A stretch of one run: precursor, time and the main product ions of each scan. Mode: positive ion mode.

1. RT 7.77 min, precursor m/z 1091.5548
110.071;37 120.079;87 129.101;100 136.074;37 138.052;35 187.105;34 200.103;52 271.139;42 566.637;35 616.175;41 676.013;43 755.722;41 978.014;36 1013.511;53

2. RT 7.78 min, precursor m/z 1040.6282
120.080;100 129.102;50 136.075;52 138.055;34 215.136;29 217.082;27 231.096;23 255.095;35 273.106;46 299.171;25 386.193;29 616.271;30 884.474;25 919.978;25

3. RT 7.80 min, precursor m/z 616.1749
437.191;4 470.112;2 489.183;2 498.150;3 543.143;1 555.170;2 556.162;2 557.161;40 557.257;2 558.163;16 559.167;3 559.301;2 614.178;9 616.175;100

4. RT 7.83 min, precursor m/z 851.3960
110.071;4 120.080;9 129.102;10 136.075;8 138.055;4 159.092;5 171.111;4 185.124;4 187.108;3 226.120;3 231.093;3 437.192;100 438.197;25 439.198;5

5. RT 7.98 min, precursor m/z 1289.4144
120.080;35 129.101;35 144.066;33 243.133;31 255.097;100 273.107;67 358.196;31 364.151;31 386.192;74 515.234;36 598.266;39 616.279;35 669.305;61 687.313;39

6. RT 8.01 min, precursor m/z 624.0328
331.953;2 351.960;1 393.970;3 413.976;2 415.972;2 455.986;3 475.992;3 477.988;5 540.005;11 541.008;2 558.015;3 622.029;100 624.033;2

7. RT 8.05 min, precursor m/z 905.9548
102.053;23 110.071;26 115.050;31 120.079;64 129.065;33 129.101;100 132.079;28 136.076;62 159.090;67 201.123;39 230.080;23 235.115;42 242.149;23 856.468;25

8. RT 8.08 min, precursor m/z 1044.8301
120.080;100 129.103;36 136.076;35 145.097;34 213.087;36 219.150;33 231.095;45 243.136;33 257.092;37 317.215;36 386.136;55 387.140;37 404.146;72 517.232;64

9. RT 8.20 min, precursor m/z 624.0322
289.943;1 331.953;2 351.959;1 393.969;3 413.976;2 415.971;2 455.985;2 475.993;3 477.988;6 540.005;13 541.007;2 558.015;4 622.029;100 624.033;3

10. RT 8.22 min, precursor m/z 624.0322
331.952;2 351.960;1 393.970;3 413.977;2 415.972;2 455.986;3 475.992;3 477.988;5 540.006;12 541.006;1 558.016;5 622.029;100 624.033;2

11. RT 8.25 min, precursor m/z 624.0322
331.953;2 351.959;1 393.970;3 413.976;3 415.971;2 455.986;3 457.984;1 475.992;3 477.988;6 540.005;12 541.007;2 558.014;4 622.029;100 624.032;2

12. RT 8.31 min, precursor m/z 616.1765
244.124;5 283.021;8 313.272;9 319.214;5 326.123;6 331.946;6 435.974;6 498.148;8 556.163;7 557.163;27 558.032;6 558.166;17 614.174;6 616.175;100

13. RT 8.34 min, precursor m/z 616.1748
184.073;13 185.129;8 213.038;7 232.135;8 283.019;12 301.000;8 334.148;8 555.209;7 557.162;61 558.161;11 559.174;8 569.956;7 614.181;13 616.174;100

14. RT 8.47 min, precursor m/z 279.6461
104.107;46 112.990;36 118.919;23 125.001;25 131.002;25 136.930;67 154.941;16 162.946;74 163.017;21 180.957;44 184.073;100 192.956;22 198.969;27 210.970;18

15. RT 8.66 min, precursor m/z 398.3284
117.958;12 119.955;11 121.055;10 144.103;12 152.103;11 157.053;12 172.132;10 184.072;12 219.212;16 259.146;11 278.071;12 296.297;13 339.254;17 398.329;100

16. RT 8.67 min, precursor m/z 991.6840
104.109;13 184.076;27 185.078;1 258.112;1 478.334;6 479.337;2 496.347;100 497.349;30 498.350;5 510.361;1 599.445;1 991.684;15

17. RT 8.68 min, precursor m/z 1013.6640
104.108;33 105.111;2 184.074;4 459.253;33 460.255;9 496.344;8 497.347;2 510.359;4 515.319;2 518.327;100 519.331;23 520.337;7 1011.158;2 1013.664;14

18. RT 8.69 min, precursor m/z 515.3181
104.108;32 146.983;19 162.948;3 180.959;3 184.074;5 240.102;3 313.277;24 314.277;3 415.226;3 459.253;100 460.256;12 478.265;3 478.335;8 515.316;2

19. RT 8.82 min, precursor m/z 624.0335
331.953;2 351.959;1 393.970;3 413.976;2 415.970;2 455.987;3 457.984;1 475.992;3 477.987;5 540.004;12 541.007;2 558.014;3 622.029;100 624.032;2

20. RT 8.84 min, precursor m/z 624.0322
289.945;1 331.951;2 351.958;1 393.969;3 413.976;2 415.970;2 455.986;2 475.993;3 477.988;6 540.004;13 541.006;2 558.014;5 622.029;100 624.030;3

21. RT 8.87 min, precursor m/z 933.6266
104.107;18 110.073;3 129.103;4 159.093;5 184.072;26 185.080;3 201.123;3 267.114;4 339.292;4 478.325;7 496.338;100 497.340;32 498.344;6 518.316;4

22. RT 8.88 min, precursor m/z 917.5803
120.078;33 129.100;40 136.074;29 159.089;23 184.067;27 266.277;22 339.281;100 340.288;56 438.289;66 462.295;27 480.300;90 481.305;22 496.329;35 522.351;37

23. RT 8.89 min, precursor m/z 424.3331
95.083;16 105.068;10 133.098;15 144.099;28 147.111;13 175.147;14 184.068;28 213.116;10 240.092;16 330.025;12 335.183;10 365.262;16 386.799;11 424.335;100

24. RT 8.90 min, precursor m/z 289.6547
112.988;38 124.997;29 130.996;25 184.072;100 188.919;27 196.928;23 198.107;25 213.939;25 214.937;31 237.985;29 240.093;34 255.999;51 256.019;25 257.999;26

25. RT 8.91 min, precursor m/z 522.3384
104.104;25 105.106;2 124.995;10 166.057;2 184.068;100 185.070;8 186.070;1 258.100;3 339.277;4 504.326;5 505.330;1 522.337;17

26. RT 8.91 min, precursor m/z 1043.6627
104.103;12 105.106;2 184.066;28 185.069;2 485.241;1 504.325;7 518.302;3 522.336;100 523.339;29 524.340;6 536.347;2 544.317;2 625.434;3 1043.663;13

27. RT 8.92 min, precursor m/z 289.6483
104.102;55 107.081;25 124.994;71 136.926;37 181.020;32 184.066;100 196.920;30 199.932;42 214.932;45 237.984;56 240.091;46 255.991;72 259.001;35 272.979;32

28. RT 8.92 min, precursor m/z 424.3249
111.108;13 124.998;20 144.093;33 149.120;12 150.127;12 165.126;14 184.063;18 190.994;13 192.955;12 241.138;13 253.132;12 280.121;13 339.204;12 424.326;100

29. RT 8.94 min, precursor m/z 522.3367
104.103;21 124.995;7 166.056;2 184.067;100 185.069;6 258.100;2 339.276;4 504.324;3 505.328;1 522.335;17

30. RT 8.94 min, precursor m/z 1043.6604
104.102;19 136.069;3 184.066;25 185.070;2 485.245;2 504.320;6 505.330;2 522.134;2 522.334;100 523.337;24 524.340;6 544.310;2 625.431;2 1043.661;12

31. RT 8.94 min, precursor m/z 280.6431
104.102;26 112.986;34 118.914;27 123.107;19 124.994;27 136.925;65 154.934;19 162.940;50 165.067;15 167.081;26 172.944;35 184.065;100 192.947;20 198.958;27

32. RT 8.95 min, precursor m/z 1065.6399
104.102;33 105.106;8 120.075;16 183.141;8 184.063;21 217.073;8 485.245;43 486.246;10 487.252;8 522.336;32 523.333;11 544.313;100 545.315;37 1065.639;13

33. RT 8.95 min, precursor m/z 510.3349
104.102;15 109.097;4 124.994;5 155.003;5 173.012;6 184.066;100 185.068;8 258.101;3 327.276;7 328.279;4 337.260;26 338.263;7 492.325;7 510.334;22

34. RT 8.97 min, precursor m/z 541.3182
104.105;29 113.048;3 146.977;19 155.008;3 184.067;13 281.150;4 339.214;4 339.279;16 340.285;4 485.253;100 486.253;11 504.335;7 511.794;3 522.339;5

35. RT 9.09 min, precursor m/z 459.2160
149.031;58 184.084;61 194.990;90 239.839;75 248.789;66 292.299;97 329.881;64 331.664;60 337.269;62 366.820;66 398.857;68 417.240;62 438.847;73 459.217;100

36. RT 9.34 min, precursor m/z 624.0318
289.942;1 331.953;2 351.959;2 393.969;3 413.974;3 415.972;2 455.986;3 475.993;3 477.988;4 540.005;12 541.008;1 558.015;4 622.029;100 624.032;3

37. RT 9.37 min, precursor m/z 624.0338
291.938;1 331.954;2 351.960;1 393.969;3 413.976;2 455.986;3 475.992;3 477.988;6 478.985;1 540.004;12 541.007;1 558.016;4 622.029;100 624.030;2

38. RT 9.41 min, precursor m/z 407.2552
109.100;11 112.999;47 121.067;12 137.135;13 154.973;15 169.026;100 204.935;12 237.989;11 260.971;13 300.190;12 302.983;14 310.065;11 329.957;13 341.091;11

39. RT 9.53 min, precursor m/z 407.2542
94.989;11 106.075;11 113.000;62 147.115;11 149.104;11 169.026;100 170.033;21 257.193;9 298.072;11 305.805;11 325.768;10 341.238;10 366.013;10 399.937;11

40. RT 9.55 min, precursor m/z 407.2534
93.045;15 113.000;79 114.006;14 125.989;12 142.013;13 169.025;100 181.019;12 213.958;18 231.923;14 247.002;12 273.089;15 280.108;18 282.886;15 317.993;14

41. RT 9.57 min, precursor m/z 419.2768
110.034;10 142.058;10 151.147;9 184.081;10 194.943;10 202.953;9 203.015;9 234.978;12 272.023;9 272.971;11 304.174;10 366.778;10 375.174;11 419.275;100

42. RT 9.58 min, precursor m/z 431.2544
94.992;11 110.105;11 113.000;56 115.963;12 128.985;10 143.002;13 169.025;100 181.047;11 191.850;12 245.082;12 251.893;11 256.205;10 358.993;11 429.316;49

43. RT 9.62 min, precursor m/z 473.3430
90.946;5 113.000;12 115.964;7 133.974;7 134.981;8 136.062;6 142.999;6 189.126;8 189.171;6 213.931;8 225.081;7 337.271;10 471.244;19 473.341;100

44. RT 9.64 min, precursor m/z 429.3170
97.995;5 111.851;5 112.999;6 122.962;5 139.109;6 169.025;27 245.029;5 247.240;11 252.872;5 253.970;5 255.014;5 322.231;5 367.188;7 429.317;100

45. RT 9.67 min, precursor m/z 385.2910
128.983;6 133.000;7 153.003;6 183.025;6 199.856;7 253.018;6 284.247;11 293.168;7 296.201;6 307.999;6 311.368;8 340.225;7 371.073;7 385.290;100

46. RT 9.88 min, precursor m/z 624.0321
289.942;1 331.953;1 351.958;1 393.970;3 413.976;2 415.970;2 455.987;2 475.994;3 477.987;5 540.005;12 541.006;1 558.014;3 622.029;100 624.033;2

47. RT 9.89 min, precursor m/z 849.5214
113.000;13 120.080;8 126.051;5 129.064;6 129.100;14 132.082;6 136.074;8 169.026;89 187.033;6 313.273;100 314.277;25 363.174;7 407.254;38 408.260;14

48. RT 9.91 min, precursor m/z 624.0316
269.937;1 331.953;2 351.959;1 393.969;4 413.976;2 415.972;2 455.986;3 475.993;3 477.988;5 540.005;12 541.007;2 558.014;4 622.029;100 624.032;2

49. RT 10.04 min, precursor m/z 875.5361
112.999;12 120.079;11 129.104;14 169.025;100 187.038;18 239.235;7 313.270;59 314.273;25 339.288;61 340.293;14 407.255;25 433.272;16 447.245;18 448.251;14

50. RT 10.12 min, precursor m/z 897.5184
112.998;8 129.103;13 134.977;11 159.087;12 169.025;71 265.249;8 270.180;8 339.288;100 433.270;22 447.246;55 448.252;16 473.262;80 474.267;27 475.266;12

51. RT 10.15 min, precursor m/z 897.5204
113.001;12 129.102;10 169.025;70 187.035;9 265.251;14 313.272;11 339.289;100 340.291;12 433.269;29 447.246;58 448.252;8 473.262;55 474.262;25 475.269;10

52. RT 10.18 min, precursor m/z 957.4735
130.067;24 260.967;24 339.183;32 339.289;45 340.289;38 369.333;26 395.202;25 487.191;32 489.194;62 490.186;23 505.198;31 507.204;100 509.199;33 957.487;27

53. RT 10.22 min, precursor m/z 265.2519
107.084;12 118.922;26 136.932;13 150.947;100 154.941;29 168.954;54 169.969;11 172.940;10 186.965;21 188.997;10 231.097;12 240.914;11 242.999;14 248.940;11

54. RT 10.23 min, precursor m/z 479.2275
95.098;7 119.048;6 143.086;6 169.024;9 169.102;6 204.943;8 207.223;6 210.968;7 335.188;7 339.283;11 354.944;9 359.210;8 375.224;6 479.229;100

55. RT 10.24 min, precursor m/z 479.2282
95.085;5 112.997;5 136.977;6 140.996;6 159.977;5 169.028;6 185.069;5 227.021;6 241.090;5 262.953;5 322.932;7 405.478;5 477.310;6 479.228;100

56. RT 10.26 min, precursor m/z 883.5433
112.998;22 120.081;31 129.102;12 141.097;16 169.027;100 199.103;12 265.255;12 294.178;12 339.287;34 341.303;11 433.266;42 449.850;11 473.264;16 772.971;14

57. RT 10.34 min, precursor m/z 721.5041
169.104;13 186.090;9 187.084;9 212.139;10 227.149;9 348.707;9 430.204;9 436.265;9 489.226;12 490.230;12 496.348;10 569.918;10 592.135;11 721.505;100

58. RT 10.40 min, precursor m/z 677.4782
110.073;16 163.074;13 170.031;13 176.988;17 181.142;13 201.128;14 225.033;13 277.072;13 296.184;13 493.845;13 498.800;20 514.175;14 671.359;13 677.479;100

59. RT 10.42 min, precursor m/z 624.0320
331.953;2 351.958;1 353.955;1 393.971;3 413.976;2 415.971;2 455.986;2 475.993;3 477.988;6 540.006;12 541.006;2 558.016;4 622.029;100 624.033;2

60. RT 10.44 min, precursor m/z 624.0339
331.953;2 351.959;2 393.969;4 413.977;2 415.972;2 455.985;3 475.992;3 477.988;5 540.006;12 541.005;2 558.015;4 622.029;100 624.034;3

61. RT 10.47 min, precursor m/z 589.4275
110.076;11 127.147;13 156.967;11 173.140;13 184.016;11 223.948;13 242.131;11 249.932;11 285.977;11 347.235;11 369.016;13 490.450;11 491.256;11 589.426;100

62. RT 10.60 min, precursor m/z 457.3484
148.083;4 156.989;5 161.004;5 169.025;11 193.033;4 196.922;5 238.066;4 273.971;5 285.990;4 327.287;7 341.306;5 363.276;6 415.181;4 457.349;100

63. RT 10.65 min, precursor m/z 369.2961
123.050;10 144.991;9 151.113;10 154.005;12 170.995;18 175.003;14 184.984;12 193.061;11 224.053;9 283.953;11 298.989;9 346.220;8 350.003;8 369.296;100

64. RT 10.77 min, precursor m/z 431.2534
94.984;6 109.097;7 112.843;8 112.999;56 136.064;8 150.996;6 164.961;6 167.017;6 169.026;100 170.030;9 188.007;6 214.931;8 409.217;7 431.252;11

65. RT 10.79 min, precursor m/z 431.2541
67.924;6 95.085;11 113.000;46 151.013;7 169.026;100 176.990;6 178.164;6 191.110;6 277.089;7 333.934;7 337.274;8 429.244;8 429.281;6 431.253;9

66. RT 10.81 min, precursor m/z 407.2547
82.945;7 98.981;6 112.999;97 113.028;9 139.016;9 146.104;7 156.067;8 169.025;100 195.115;10 211.032;6 266.092;7 322.158;7 357.221;8 367.191;7

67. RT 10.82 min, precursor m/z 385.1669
140.984;100 153.991;46 163.990;45 164.992;74 168.992;56 169.012;71 170.995;48 174.991;60 177.016;71 189.004;51 201.007;47 205.014;45 209.008;43 219.016;45

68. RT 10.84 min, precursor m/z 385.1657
150.984;28 151.001;40 155.000;75 156.996;37 163.988;39 164.995;31 165.021;49 166.999;100 170.997;34 174.990;29 189.001;38 193.016;26 203.003;27 204.010;29

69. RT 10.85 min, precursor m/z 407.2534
101.064;9 112.999;100 113.020;10 137.000;9 137.138;9 151.012;11 169.025;96 170.027;17 186.967;11 195.007;8 204.949;8 229.053;10 312.070;9 317.165;9

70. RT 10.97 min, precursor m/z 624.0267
331.951;2 393.967;2 413.973;3 415.968;2 455.982;2 475.988;3 477.983;5 540.000;11 541.001;2 558.010;4 622.024;100 624.026;2

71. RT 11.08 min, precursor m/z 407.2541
112.999;100 131.047;8 131.834;11 155.082;9 169.025;79 170.027;11 183.197;8 254.252;9 308.970;8 337.197;8 338.197;14 338.383;8 405.184;9 405.332;8

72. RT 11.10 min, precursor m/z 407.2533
98.985;7 112.999;45 134.992;7 139.014;11 156.996;9 169.025;100 169.112;7 202.016;7 229.100;7 326.348;8 332.090;8 337.195;8 350.337;11 369.211;9

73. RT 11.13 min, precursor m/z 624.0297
289.943;1 331.951;1 351.959;1 393.969;2 413.973;2 415.969;2 455.986;2 475.991;3 477.987;4 540.003;11 541.006;2 558.013;3 622.027;100 624.031;2

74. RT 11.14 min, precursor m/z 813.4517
169.024;24 184.073;100 211.022;25 228.943;34 239.053;32 240.958;28 244.951;32 260.968;32 324.999;25 363.156;25 497.251;24 507.205;33 509.213;53 545.232;27

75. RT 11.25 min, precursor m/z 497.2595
124.938;16 156.963;53 184.069;9 212.992;15 310.984;8 316.979;10 338.012;7 341.295;7 463.218;34 464.219;14 465.233;77 466.231;12 495.243;36 497.261;100

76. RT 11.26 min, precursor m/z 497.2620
124.936;22 156.964;100 169.032;10 212.985;25 217.884;10 254.929;10 256.098;10 282.944;11 463.219;23 464.223;10 465.234;85 466.233;24 495.245;61 497.261;95

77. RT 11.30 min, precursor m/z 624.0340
331.955;2 351.959;2 393.970;3 413.976;2 415.972;2 455.987;2 475.993;3 477.990;6 540.007;12 541.009;2 558.016;4 622.031;100 624.034;3

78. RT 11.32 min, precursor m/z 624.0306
289.942;1 331.955;2 351.959;2 393.969;3 413.975;2 415.970;2 455.986;3 475.991;3 477.988;5 540.005;10 541.007;2 558.017;4 622.029;100 624.030;3

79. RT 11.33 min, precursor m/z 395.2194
155.036;27 156.978;36 158.995;33 167.034;25 170.995;63 173.008;44 174.988;100 176.985;28 181.051;32 184.985;38 185.008;43 189.006;39 198.999;33 313.163;39

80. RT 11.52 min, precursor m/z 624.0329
289.941;1 331.952;2 351.958;1 393.969;3 413.977;2 415.972;2 455.986;3 475.992;2 477.988;4 540.004;13 541.008;2 558.015;4 622.028;100 624.032;2

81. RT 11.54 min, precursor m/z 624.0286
289.940;2 331.950;1 351.957;2 393.968;3 413.972;2 415.969;2 455.983;4 475.989;3 477.985;5 540.001;12 541.004;2 558.012;5 622.025;100 624.028;2

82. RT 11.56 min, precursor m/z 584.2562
213.106;3 224.105;2 227.116;3 269.102;4 271.145;4 286.129;19 287.132;4 297.121;4 299.136;100 300.140;22 301.143;3 511.225;2 558.012;3 584.253;5

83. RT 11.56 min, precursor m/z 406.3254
112.998;63 140.013;14 155.008;21 169.024;50 285.931;14 285.998;14 293.197;14 303.157;14 321.206;28 339.213;21 358.226;18 360.322;100 361.327;14 406.326;59

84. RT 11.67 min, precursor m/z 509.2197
97.098;9 113.004;12 169.022;10 177.021;8 183.101;9 206.963;8 248.997;9 251.087;8 258.144;9 280.960;8 337.010;9 422.186;9 507.339;12 509.219;100

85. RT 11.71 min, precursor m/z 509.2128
150.106;12 169.026;18 170.997;12 171.026;14 185.108;13 187.931;11 194.908;11 207.041;12 207.066;12 257.193;17 361.158;13 365.070;12 507.323;15 509.209;100

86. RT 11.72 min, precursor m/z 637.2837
147.113;16 240.041;10 295.099;14 337.010;39 393.076;53 393.136;10 394.075;10 469.098;13 525.164;55 526.167;10 581.225;100 582.229;31 583.227;15 637.284;29

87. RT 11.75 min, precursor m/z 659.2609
157.086;7 238.061;9 246.113;9 301.128;12 326.941;7 339.168;13 340.165;7 354.179;8 377.230;7 387.186;8 393.074;7 459.267;7 616.169;9 659.261;100

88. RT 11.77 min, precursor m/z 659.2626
118.083;15 198.142;14 204.095;14 205.136;13 245.058;14 294.900;14 301.133;16 328.158;13 347.894;14 454.718;14 468.241;14 495.288;14 561.344;14 659.263;100

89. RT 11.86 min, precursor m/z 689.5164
110.073;29 124.088;19 186.123;14 191.009;14 213.087;13 306.901;15 328.104;16 340.886;14 407.096;13 501.227;13 506.363;14 546.629;17 647.998;14 689.520;100

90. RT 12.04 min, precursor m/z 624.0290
289.941;2 331.952;2 351.956;2 393.966;3 413.973;2 415.966;2 455.982;3 475.987;3 477.983;6 540.001;14 541.002;2 558.009;4 622.024;100 624.028;2

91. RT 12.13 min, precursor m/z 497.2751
134.983;12 156.963;19 171.038;15 191.187;13 212.988;13 264.955;12 294.978;15 302.986;18 341.025;13 441.218;25 465.239;18 466.228;16 495.244;13 497.275;100

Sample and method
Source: Homo sapiens
Instrument: maXis
This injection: material: gastrointestinal mucosal biopsy or stool; method: aqueous extract, maXis
Title: Human dataset
